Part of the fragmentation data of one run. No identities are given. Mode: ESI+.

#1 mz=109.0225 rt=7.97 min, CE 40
77.9988  17,
86.0064  6,
87.0041  100,
96.0093  8

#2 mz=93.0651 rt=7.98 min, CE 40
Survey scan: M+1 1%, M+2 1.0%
62.0241  9,
71.0292  100,
75.0909  4,
76.0943  9,
80.0344  19,
91.0542  4

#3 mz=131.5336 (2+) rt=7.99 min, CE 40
77.9988  17,
87.0041  100,
87.5056  6,
88.0042  19,
89.0019  7,
96.0094  7,
97.0096  7,
98.5121  22,
99.5122  10,
113.9637  22

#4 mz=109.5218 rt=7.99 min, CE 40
77.9988  20,
86.0064  5,
87.0041  100,
88.0042  3,
96.0094  10

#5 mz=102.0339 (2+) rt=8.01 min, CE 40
56.9651  38,
58.5049  16,
59.0607  32,
60.0447  30,
67.5100  21,
70.0127  14,
76.5152  6,
79.0179  27,
88.0232  12,
100.0757  100

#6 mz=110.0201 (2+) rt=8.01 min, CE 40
77.9988  15,
86.0063  4,
86.5055  6,
87.0040  100,
87.5054  6,
88.0042  4,
96.0093  11,
98.5120  6,
113.9637  34,
131.9743  10

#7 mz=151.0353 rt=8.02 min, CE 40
75.0909  7,
76.0942  7,
77.9987  26,
87.0040  100,
88.0042  36,
89.0019  6,
97.0095  13,
111.9683  6,
113.9636  20,
131.9742  9

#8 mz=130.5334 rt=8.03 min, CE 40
77.9988  19,
86.0064  6,
87.0041  100,
88.0042  17,
96.0093  7,
97.0096  6,
113.9637  23

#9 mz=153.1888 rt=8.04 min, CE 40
72.9372  62,
76.0943  23,
87.0041  8,
88.0043  25,
89.0019  11,
90.9477  15,
97.0096  12,
111.9684  6,
113.9638  100,
131.9744  16

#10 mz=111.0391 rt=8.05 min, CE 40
77.9988  18,
87.0041  100,
88.0043  5,
96.0094  8

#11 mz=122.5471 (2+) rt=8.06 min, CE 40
56.9651  23,
58.5049  13,
61.0075  6,
67.5100  12,
70.0127  44,
79.0179  100,
88.0232  38,
90.5260  5,
100.0414  5,
124.0871  6

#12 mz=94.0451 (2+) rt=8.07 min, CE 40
59.5214  10,
62.0240  9,
67.0544  10,
71.0292  100,
71.5298  12,
72.0279  14,
76.0943  9,
80.0344  23,
82.5370  5,
92.0526  6

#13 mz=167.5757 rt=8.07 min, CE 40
81.0700  3,
84.9597  100,
102.9703  5,
120.0808  5

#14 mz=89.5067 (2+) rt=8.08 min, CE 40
70.0652  100,
71.0685  6,
72.0444  3,
72.0810  21

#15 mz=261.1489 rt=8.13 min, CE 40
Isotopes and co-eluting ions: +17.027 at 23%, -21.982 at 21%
73.0834  5,
74.0867  27,
139.0630  6,
187.0663  26,
188.0697  100,
189.0647  3,
190.0652  3,
200.0691  3,
201.0730  8,
261.1513  4

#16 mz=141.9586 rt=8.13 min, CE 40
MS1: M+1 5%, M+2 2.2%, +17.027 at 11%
56.9651  6,
61.0075  5,
70.0126  40,
79.0179  100,
88.0231  29,
100.0413  9

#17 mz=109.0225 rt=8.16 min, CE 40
77.9988  18,
86.0063  6,
87.0041  100,
96.0093  9

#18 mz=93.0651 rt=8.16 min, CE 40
62.0240  7,
71.0292  100,
76.0943  11,
80.0344  21,
91.0540  4,
93.0651  4

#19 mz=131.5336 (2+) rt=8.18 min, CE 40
77.9988  18,
87.0041  100,
87.5057  6,
88.0042  18,
89.0019  8,
96.0093  7,
97.0096  7,
98.5121  21,
99.5122  10,
113.9637  22

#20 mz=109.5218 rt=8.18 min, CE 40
77.9988  16,
86.0064  6,
87.0041  100,
88.0041  4,
96.0093  11

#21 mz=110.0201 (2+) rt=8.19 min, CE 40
77.9988  15,
86.0065  5,
86.5055  4,
87.0040  100,
87.5059  5,
88.5030  4,
96.0093  10,
98.5120  5,
113.9637  33,
131.9743  9

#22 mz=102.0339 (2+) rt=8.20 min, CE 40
56.9651  40,
58.5049  14,
59.0606  36,
60.0446  37,
61.0400  7,
67.5099  16,
70.0127  11,
79.0179  26,
88.0232  10,
100.0757  100

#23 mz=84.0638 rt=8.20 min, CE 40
56.0498  100

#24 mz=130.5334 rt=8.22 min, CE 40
77.9987  20,
86.0064  5,
87.0040  100,
88.0041  17,
96.0093  6,
97.0095  7,
113.9636  21

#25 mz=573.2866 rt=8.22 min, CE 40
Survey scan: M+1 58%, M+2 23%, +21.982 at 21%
69.0700  3,
98.0601  43,
99.0634  11,
154.1589  3,
238.2165  100,
239.2198  85,
240.2231  29,
241.2260  3

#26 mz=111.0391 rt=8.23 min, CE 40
77.9988  17,
87.0041  100,
88.0043  4,
96.0093  7

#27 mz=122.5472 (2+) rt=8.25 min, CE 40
56.9651  22,
58.5048  13,
61.0075  6,
67.5100  12,
70.0127  46,
79.0179  100,
79.5197  4,
88.0232  35,
90.5259  4,
124.0871  7

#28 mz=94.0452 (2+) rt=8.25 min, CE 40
59.5214  12,
62.0240  8,
67.0544  16,
71.0292  100,
71.5297  14,
72.0279  14,
76.0943  9,
80.0344  19,
82.5371  7,
92.0526  7

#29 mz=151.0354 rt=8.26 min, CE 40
75.0909  6,
76.0943  6,
77.9988  28,
87.0041  100,
88.0042  35,
89.0019  6,
97.0096  11,
113.9637  18,
128.0192  5,
131.9743  9

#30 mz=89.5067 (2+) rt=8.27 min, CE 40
70.0652  100,
71.0686  8,
72.0809  21

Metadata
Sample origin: Caenorhabditis elegans
Treatment: heat shock
Extract: Unfractionated
Method: positive mode
Dataset: Heatshock response of C. elegans using IROA (II)
